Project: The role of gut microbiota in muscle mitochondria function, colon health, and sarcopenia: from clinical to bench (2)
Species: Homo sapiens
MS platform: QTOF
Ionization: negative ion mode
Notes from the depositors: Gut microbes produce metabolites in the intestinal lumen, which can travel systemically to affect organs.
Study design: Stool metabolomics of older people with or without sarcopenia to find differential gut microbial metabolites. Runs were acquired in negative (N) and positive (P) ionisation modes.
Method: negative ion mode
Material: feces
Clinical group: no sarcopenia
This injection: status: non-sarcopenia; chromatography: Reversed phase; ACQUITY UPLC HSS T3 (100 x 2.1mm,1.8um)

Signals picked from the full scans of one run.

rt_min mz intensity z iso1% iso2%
1.43 125.036 2.8e3 - - -
1.44 251.079 1.2e4 1 10 3
1.44 202.072 5.6e3 1 11 -
1.50 266.089 2.8e3 - - -
1.55 267.073 1.9e3 - - -
1.57 283.068 2.7e3 1 14 -
1.65 335.065 2.9e3 1 13 -
1.72 131.035 1.5e4 1 6 -
1.72 87.046 8.9e3 1 4 -
1.72 255.899 2.1e3 - - -
1.72 291.876 2.0e3 - - -
1.72 293.873 1.8e3 - - -
1.81 164.072 3.2e4 1 7 -
1.87 241.083 8.3e3 1 10 -
1.87 161.986 4.1e3 1 6 -
1.87 277.060 4.1e3 1 15 31
1.87 365.947 2.4e3 1 16 61
1.87 401.924 1.9e3 - - -
1.95 141.868 4.2e3 - - -
2.00 144.045 3.9e3 1 11 -
2.01 225.088 2.3e3 - - -
2.02 158.082 4.4e3 1 10 -
2.02 255.899 2.3e3 - - -
2.03 131.035 2.9e4 1 5 -
2.03 87.046 1.4e4 1 4 -
2.03 291.877 1.8e3 - - -
2.05 218.103 6.4e4 1 5 1
2.05 306.991 2.9e3 1 15 33
2.05 146.083 2.8e3 - - -
2.05 342.968 2.7e3 1 18 54
2.05 380.941 2.3e3 - - -
2.05 378.944 2.3e3 - - -
2.05 281.098 2.0e3 - - -
2.10 372.014 3.5e3 1 15 44
2.10 399.033 1.7e4 1 10 9
2.10 336.037 3.6e3 1 16 13
2.10 554.139 1.8e3 1 28 -
2.18 215.038 2.1e3 1 25 -
2.19 229.155 3.7e3 1 11 -
2.19 216.088 2.5e3 - - -
2.23 253.119 3.0e3 1 14 -
2.27 160.041 2.1e4 1 8 -
2.27 206.046 1.5e4 1 9 -
2.27 178.051 3.2e3 1 10 -
2.27 162.056 3.0e3 - - -
2.30 254.067 4.7e3 1 16 -
2.31 184.062 3.7e3 1 10 -
2.32 195.053 8.5e4 1 4 -
2.32 180.029 4.1e3 - - -
2.33 211.047 3.5e3 1 12 -
2.35 208.114 4.3e3 1 11 -
2.36 123.045 4.1e3 - - -
2.38 203.083 4.3e3 1 17 -
2.40 145.051 1.1e4 1 7 -
2.40 101.061 2.0e3 - - -
2.41 131.071 2.8e4 1 5 -
2.43 198.033 3.3e3 - - -
2.52 145.051 3.5e3 - - -
2.54 144.045 1.8e3 - - -
2.61 209.068 2.7e3 - - -
2.61 425.039 1.8e3 - - -
2.65 143.865 2.6e3 - - -
2.69 157.087 1.6e4 1 7 -
2.69 325.007 6.1e3 1 14 9
2.75 178.054 2.2e3 - - -
2.81 264.079 2.6e3 1 14 34
2.85 138.056 2.1e3 - - -
2.93 573.200 2.4e3 1 28 -
2.95 206.046 3.0e3 - - -
2.98 162.839 4.9e3 - - -
3.03 183.083 7.4e4 1 6 1
3.03 139.092 5.4e3 1 10 -
3.03 160.842 5.1e3 - - -
3.03 225.113 4.0e3 1 11 -
3.03 343.923 2.5e3 1 12 91
3.07 159.066 5.7e4 1 5 -
3.07 115.077 5.6e3 - - -
3.07 97.066 4.8e3 - - -
3.07 283.930 2.0e3 - - -
3.07 319.907 1.9e3 - - -
3.08 229.098 1.7e4 1 15 -
3.08 87.046 7.9e4 1 3 -
3.12 151.040 1.9e3 - - -
3.13 339.192 2.8e3 1 20 -
3.17 229.098 4.7e3 - - -
3.18 219.846 4.1e3 - - -
3.18 255.822 2.8e3 - - -
3.25 285.171 3.9e4 1 10 1
3.25 321.147 6.2e3 1 12 30
3.25 348.165 4.0e3 1 15 -
3.25 446.011 2.7e3 1 17 80
3.30 349.092 2.6e3 1 16 -
3.30 221.844 2.5e3 - - -
3.31 257.819 2.5e3 - - -
3.34 159.066 2.3e3 - - -
3.36 107.051 5.9e3 - - -
3.37 377.134 4.6e3 1 19 -
3.39 559.842 3.3e3 - - -
3.39 523.865 3.2e3 - - -
3.40 432.981 2.3e5 1 8 41
